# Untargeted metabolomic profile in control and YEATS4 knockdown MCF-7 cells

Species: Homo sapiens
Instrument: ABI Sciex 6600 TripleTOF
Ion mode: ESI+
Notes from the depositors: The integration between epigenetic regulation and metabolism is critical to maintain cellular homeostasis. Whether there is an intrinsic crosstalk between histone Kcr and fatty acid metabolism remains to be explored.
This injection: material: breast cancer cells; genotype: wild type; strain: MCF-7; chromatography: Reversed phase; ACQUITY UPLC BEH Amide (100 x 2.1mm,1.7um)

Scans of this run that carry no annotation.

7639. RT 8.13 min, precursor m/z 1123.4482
strong (>30%): 1121.6279 1121.9104 1120.5128 1121.7975 244.1070 319.2161 357.1432 470.2614 977.9193 1119.2947 1119.6849 1119.9860 1120.7762 1120.9174

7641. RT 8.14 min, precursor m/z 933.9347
strong (>30%): 72.0832 86.1015 357.1539 101.0732 120.0827 136.0851 141.0762 187.0793 229.0872 244.1114 250.8723 312.1547 319.2161 343.1874

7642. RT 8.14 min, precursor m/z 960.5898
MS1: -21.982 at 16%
strong (>30%): 960.5757
medium (5-30%): 701.2803 72.0832 84.0495 101.0803 130.0739 140.0798 158.1899 184.0793 187.0716 212.1283 244.0939 271.0744 328.0266

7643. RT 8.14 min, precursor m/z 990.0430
strong (>30%): 244.1004 357.1512 709.3534 960.5888 72.0808 84.0469 86.1002 319.2086 470.2431 471.2462 957.1813 986.8347 87.0534 104.0578

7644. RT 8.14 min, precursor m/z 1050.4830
strong (>30%): 218.1597 319.2111 357.1539 72.0844 86.1015 102.0576 120.0858 355.1700 451.2663 470.2339 689.3514 709.3608 808.4348 809.4581

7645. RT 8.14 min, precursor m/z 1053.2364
strong (>30%): 319.2111 184.0774 1050.3751 1050.6711 120.0827 133.0641 218.1597 245.1093 357.1432 571.2852 955.9121 1019.5325 1036.2260 1036.6105

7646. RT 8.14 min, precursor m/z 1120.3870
strong (>30%): 1053.4062 1109.5737 319.2010 350.8028 357.2017 709.3945 1002.8499 1016.5774 1038.3488 1051.2271 1051.9243 1053.0961 1053.2283 1053.6115

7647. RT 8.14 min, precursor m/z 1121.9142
strong (>30%): 1120.3811 319.1960 1119.5721 48.8996 70.0655 86.1002 297.1679 357.1565 470.2431 709.4095 929.2950 965.4908 972.3107 973.3145

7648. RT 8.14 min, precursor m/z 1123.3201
strong (>30%): 1120.7762 319.2136 1119.8778 1121.7268 161.8235 184.0736 244.0983 310.1393 357.1565 450.2607 479.5410 691.3787 709.3646 862.7715

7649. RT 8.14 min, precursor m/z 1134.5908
strong (>30%): 1123.2335 1123.4456 1134.6040
medium (5-30%): 1123.6433 86.0962 175.1244 184.0812 395.2909 608.8080 1122.0422 1124.0909 1128.5811 204.0901 217.1956

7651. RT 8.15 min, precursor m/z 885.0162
strong (>30%): 885.0104
medium (5-30%): 86.0989 244.1049 72.0820 70.0655 101.0747 120.0828 319.2112 357.1433 613.1888 87.0548 102.0576 104.0564 114.0601

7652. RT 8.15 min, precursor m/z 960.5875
strong (>30%): 960.5847
weak (<5%): 184.0832 204.0941 885.0187 57.0331 193.2068 230.1201 258.9204 259.8031 286.0616 359.1487 366.1686 516.0902 546.0515

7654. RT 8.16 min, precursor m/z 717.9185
strong (>30%): 713.6420 713.8973 713.3980 129.1060 681.1367 681.3752 713.1428
medium (5-30%): 86.0976 84.0470 70.0667 102.0576 226.1296 244.1378 377.1794

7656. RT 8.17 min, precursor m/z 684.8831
strong (>30%): 655.7802 655.5714 655.9709 635.3489 661.3776
medium (5-30%): 635.5543 661.1716 656.1725 638.5552 661.5800 658.1684 635.1541 402.2260 148.0683

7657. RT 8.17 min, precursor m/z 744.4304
strong (>30%): 744.4305
medium (5-30%): 604.0399 508.0259 655.9745 136.0656 655.7766
weak (<5%): 622.0536 232.0923 410.0371 656.1761 70.0656 490.0064 661.5800 129.1078

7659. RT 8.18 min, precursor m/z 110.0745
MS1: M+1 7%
strong (>30%): 83.0630 56.0525 66.0373 81.0478 82.0568 93.0460
medium (5-30%): 54.0350 42.0415 43.0656 44.0282 45.9444 49.9043 56.9833 68.9723

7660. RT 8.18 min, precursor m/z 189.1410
strong (>30%): 84.0818 70.0668
medium (5-30%): 144.1173 130.0901 85.0667 86.0990 106.9071
weak (<5%): 56.0514 72.0892 74.0739 102.1003 126.1089 57.0459 58.0684

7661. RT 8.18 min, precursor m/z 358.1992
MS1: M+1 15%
strong (>30%): 184.0796
medium (5-30%): 175.1264 127.0434 341.0978
weak (<5%): 109.0289 125.0034 70.0668 84.0818 86.1003 98.9847

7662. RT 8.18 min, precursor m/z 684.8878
strong (>30%): 655.7693 655.5714 655.9781 70.0644 184.0815 635.1505
medium (5-30%): 129.1030 661.3884 102.0577 402.2344 619.3401 652.1718 656.3993 657.9557

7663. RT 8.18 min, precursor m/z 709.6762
strong (>30%): 655.7766 106.0529 655.5750 661.3740 655.9781 707.3868 707.2448
medium (5-30%): 60.0458 656.1797 661.5764 707.5401 217.0902 661.1607 129.1046

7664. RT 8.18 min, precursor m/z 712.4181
strong (>30%): 655.9817 712.4081 106.0529 655.5714 655.7766 661.5655 707.2448 707.3906
medium (5-30%): 60.0458 70.0679 129.1062 635.3453 638.7470 656.1797

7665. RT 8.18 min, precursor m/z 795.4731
strong (>30%): 795.4815 601.3557
medium (5-30%): 407.2445 184.0777 213.1348 226.1277 759.3206
weak (<5%): 199.0920 206.0647 227.0649 237.9568 238.9051 244.1425 246.2485

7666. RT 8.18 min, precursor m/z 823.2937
strong (>30%): 823.2964
weak (<5%): 86.0964 129.1030 184.0872 266.0105 543.2970 734.4372 790.9376 791.1985 795.4617 818.0505 820.4600 821.0921 821.2411

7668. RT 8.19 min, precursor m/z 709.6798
strong (>30%): 106.0530 655.7806 655.5755 661.3708 707.3986
medium (5-30%): 661.5804 102.0564 60.0458 707.5444 655.9894 661.1757 656.1910 657.9742 129.1079

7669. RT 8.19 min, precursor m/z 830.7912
strong (>30%): 106.0516 655.5719 830.7942 655.7770 661.5732 810.6237 819.4625 821.9305 638.5521 655.9858 657.9778 661.3817 704.8106 707.3911

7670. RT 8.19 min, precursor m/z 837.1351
strong (>30%): 837.1335
medium (5-30%): 830.9521 70.0645 72.0809 151.8441 830.8063 831.1385 831.4546
weak (<5%): 182.0925 184.0854 185.2179 245.0790 247.0300 257.9516

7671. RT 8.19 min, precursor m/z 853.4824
strong (>30%): 86.0964 823.9665 72.0857 223.1180 287.1542 833.8635 837.1254 837.4670
medium (5-30%): 87.0903 102.0578 166.0922 184.0797 204.0965 224.1247

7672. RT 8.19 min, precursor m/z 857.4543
strong (>30%): 828.2886 827.9611 828.1309 828.4545
weak (<5%): 828.6406 840.9438 822.2569 827.7912

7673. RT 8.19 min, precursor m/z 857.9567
strong (>30%): 828.4626 828.6204 828.2927 828.8024
medium (5-30%): 828.1268 827.9651 841.4452 828.9602
weak (<5%): 841.7917 231.2668 626.3237 822.4665 827.7993 829.1342

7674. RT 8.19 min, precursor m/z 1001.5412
strong (>30%): 1001.5439
medium (5-30%): 828.4626 217.1463 828.6244 828.3008 828.8024
weak (<5%): 245.1296 366.1559 714.7964 828.1309 830.0693 841.7592 885.7897 998.7439
